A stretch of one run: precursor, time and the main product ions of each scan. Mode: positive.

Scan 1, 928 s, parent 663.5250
++++ (over 70%): 495.2675, 551.3274, 607.3875
+++ (30 to 70%): 663.5245
++ (10 to 30%): 576.4163, 562.4044, 439.2028
+ (up to 10%): 383.1371, 102.1270, 88.1148

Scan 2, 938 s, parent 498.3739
++++ (over 70%): 413.2678
+++ (30 to 70%): 372.9746
++ (10 to 30%): 88.1124, 344.9434
+ (up to 10%): 316.9062, 463.1164, 385.0031, 416.2709

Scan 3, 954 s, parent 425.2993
++++ (over 70%): 365.1049, 244.9108
+++ (30 to 70%): 364.9688, 284.9372
++ (10 to 30%): 364.9898, 264.9528, 304.9421, 264.9637, 320.9232, 239.1480

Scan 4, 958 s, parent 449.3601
++++ (over 70%): 59.0637
+ (up to 10%): 387.0938

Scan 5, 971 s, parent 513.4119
++++ (over 70%): 513.4157
++ (10 to 30%): 328.2061
+ (up to 10%): 327.2048, 431.2335, 393.1591, 496.3942, 102.1263, 133.0907, 59.0620, 102.1360

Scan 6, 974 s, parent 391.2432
++++ (over 70%): 149.0231
++ (10 to 30%): 167.0338
+ (up to 10%): 279.1593, 261.1492, 113.1327, 71.0872, 121.0283

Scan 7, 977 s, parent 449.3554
++++ (over 70%): 59.0634
+ (up to 10%): 388.9983, 284.9589

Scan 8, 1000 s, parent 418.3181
++++ (over 70%): 88.1134
+++ (30 to 70%): 418.3173
+ (up to 10%): 373.9976, 336.1336, 297.9166, 333.0129, 333.0335

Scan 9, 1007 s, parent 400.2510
++++ (over 70%): 383.2803, 271.1541
+++ (30 to 70%): 88.1134, 339.9687, 400.2514
++ (10 to 30%): 327.1984
+ (up to 10%): 165.0878, 235.9400, 121.0658, 133.0853

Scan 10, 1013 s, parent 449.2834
++++ (over 70%): 449.2853
++ (10 to 30%): 59.0634

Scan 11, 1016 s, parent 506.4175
++++ (over 70%): 116.1429, 506.4188
+++ (30 to 70%): 88.1131
++ (10 to 30%): 446.1432
+ (up to 10%): 102.1270

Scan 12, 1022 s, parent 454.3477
++++ (over 70%): 413.2694
+++ (30 to 70%): 454.3517
++ (10 to 30%): 263.0222, 236.0025, 333.9592, 88.1152, 102.1293
+ (up to 10%): 413.2474, 393.9845, 333.1415

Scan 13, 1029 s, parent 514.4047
++++ (over 70%): 88.1141
+++ (30 to 70%): 413.2736
+ (up to 10%): 102.1310

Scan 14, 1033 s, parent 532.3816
++++ (over 70%): 515.4127, 532.3838
++ (10 to 30%): 329.2143
+ (up to 10%): 143.0162, 515.3513, 277.2192

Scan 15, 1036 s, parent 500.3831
++++ (over 70%): 500.3810
++ (10 to 30%): 102.1303, 88.1144, 374.9648, 357.1542, 483.3670
+ (up to 10%): 483.3453

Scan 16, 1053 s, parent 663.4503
++++ (over 70%): 663.4507
++ (10 to 30%): 495.2682, 607.3858, 551.3306, 576.4129, 439.1961
+ (up to 10%): 562.4132, 102.1274

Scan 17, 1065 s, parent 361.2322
++++ (over 70%): 240.9866
+++ (30 to 70%): 361.2344
++ (10 to 30%): 257.0011, 301.0433, 300.9317
+ (up to 10%): 282.9185, 180.9767, 278.9523, 98.9758, 300.8847

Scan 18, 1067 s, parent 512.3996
++++ (over 70%): 327.2040, 430.2467
+++ (30 to 70%): 495.3858, 133.0858
++ (10 to 30%): 88.1110, 263.0191, 102.1263, 283.1735

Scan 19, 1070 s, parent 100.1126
++++ (over 70%): 55.0571, 83.0874, 100.1141
+ (up to 10%): 53.0425, 55.0784, 83.1141

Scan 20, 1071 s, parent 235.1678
++++ (over 70%): 235.1678
++ (10 to 30%): 128.9567, 179.1065
+ (up to 10%): 179.1257, 193.0773, 175.8786, 98.9785, 59.0661

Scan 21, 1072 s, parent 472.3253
++++ (over 70%): 472.3256
++ (10 to 30%): 315.1808, 427.3071
+ (up to 10%): 165.0935, 121.0679, 277.2306

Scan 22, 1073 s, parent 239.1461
++++ (over 70%): 163.0739, 169.1028
+++ (30 to 70%): 155.0478, 110.0224, 105.0352, 89.1145, 180.0652, 197.0920
++ (10 to 30%): 152.0771, 127.0500

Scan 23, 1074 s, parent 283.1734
++++ (over 70%): 283.1742, 102.9697, 114.9590
+++ (30 to 70%): 163.0224, 241.1646
++ (10 to 30%): 143.0195, 204.9390, 162.9888, 164.9185, 171.0257

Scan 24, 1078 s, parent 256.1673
++++ (over 70%): 239.1474
++ (10 to 30%): 163.0755
+ (up to 10%): 127.0846, 133.0861, 177.1165, 89.0586, 105.0343, 214.1518, 195.9582, 84.0810

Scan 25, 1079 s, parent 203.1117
++++ (over 70%): 143.0546
+++ (30 to 70%): 82.9991, 101.0096, 203.1110
++ (10 to 30%): 143.0190
+ (up to 10%): 186.0750, 128.9512

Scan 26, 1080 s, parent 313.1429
++++ (over 70%): 313.1439, 149.0249, 91.0550
+++ (30 to 70%): 205.0887
++ (10 to 30%): 212.1285, 294.9217, 192.8787, 184.1066
+ (up to 10%): 232.8508, 292.8336

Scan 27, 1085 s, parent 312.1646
++++ (over 70%): 312.1620
+++ (30 to 70%): 183.0994, 239.1451
++ (10 to 30%): 267.1416
+ (up to 10%): 295.2171, 73.0335, 89.0606, 295.1835, 229.0331, 275.8665

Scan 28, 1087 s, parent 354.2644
++++ (over 70%): 187.9615, 232.9245, 294.0664
+++ (30 to 70%): 88.1135, 135.0807, 294.1124, 234.9169, 207.1055, 294.0579
++ (10 to 30%): 319.2128

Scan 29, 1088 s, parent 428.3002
++++ (over 70%): 428.2990
++ (10 to 30%): 271.1523, 102.1271, 299.1461, 88.1134
+ (up to 10%): 100.1106, 165.0896, 121.0651, 277.2105, 411.2633

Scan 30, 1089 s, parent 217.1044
++++ (over 70%): 217.1045
++ (10 to 30%): 98.9753, 157.0166, 114.9173
+ (up to 10%): 98.9799, 155.0647

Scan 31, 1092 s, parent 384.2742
++++ (over 70%): 384.2766
+++ (30 to 70%): 255.1223
++ (10 to 30%): 322.9851, 323.9896, 217.9585
+ (up to 10%): 121.0685, 288.9344, 227.1262, 175.9135, 227.1457

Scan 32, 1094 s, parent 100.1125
++++ (over 70%): 55.0566, 100.1137, 83.0873
+ (up to 10%): 53.0423, 58.0685

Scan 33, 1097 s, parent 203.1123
++++ (over 70%): 143.0556
+++ (30 to 70%): 82.9988, 203.1142, 101.0091
++ (10 to 30%): 143.0210
+ (up to 10%): 185.0410, 161.0719, 60.0509, 161.0553, 102.1304

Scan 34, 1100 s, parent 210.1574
++++ (over 70%): 210.1585, 175.0960
++ (10 to 30%): 168.1140
+ (up to 10%): 87.0464, 126.0638, 193.1085

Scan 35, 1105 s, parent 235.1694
++++ (over 70%): 235.1690
++ (10 to 30%): 179.1054
+ (up to 10%): 216.9564, 112.9218, 174.0889, 98.9729

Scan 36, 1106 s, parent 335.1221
++++ (over 70%): 335.1242
+++ (30 to 70%): 256.9645
++ (10 to 30%): 98.9824, 198.9568
+ (up to 10%): 316.8995, 290.8621

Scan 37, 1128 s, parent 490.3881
++++ (over 70%): 490.3855
++ (10 to 30%): 100.1128, 88.1154
+ (up to 10%): 473.3328

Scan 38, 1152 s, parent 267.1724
++++ (over 70%): 146.9228
++ (10 to 30%): 146.9131

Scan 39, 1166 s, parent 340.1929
++++ (over 70%): 340.1933, 211.0942
++ (10 to 30%): 98.9736, 257.9696, 159.0358
+ (up to 10%): 158.9953, 57.0715, 73.0296, 102.1289

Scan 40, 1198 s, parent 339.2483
++++ (over 70%): 256.9642
+++ (30 to 70%): 158.9962, 98.9760
++ (10 to 30%): 219.0170, 219.0544, 159.0317, 339.2482
+ (up to 10%): 219.0906, 174.9381, 180.9773

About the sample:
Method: QTOF positive mode
Run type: pooled QC
Study: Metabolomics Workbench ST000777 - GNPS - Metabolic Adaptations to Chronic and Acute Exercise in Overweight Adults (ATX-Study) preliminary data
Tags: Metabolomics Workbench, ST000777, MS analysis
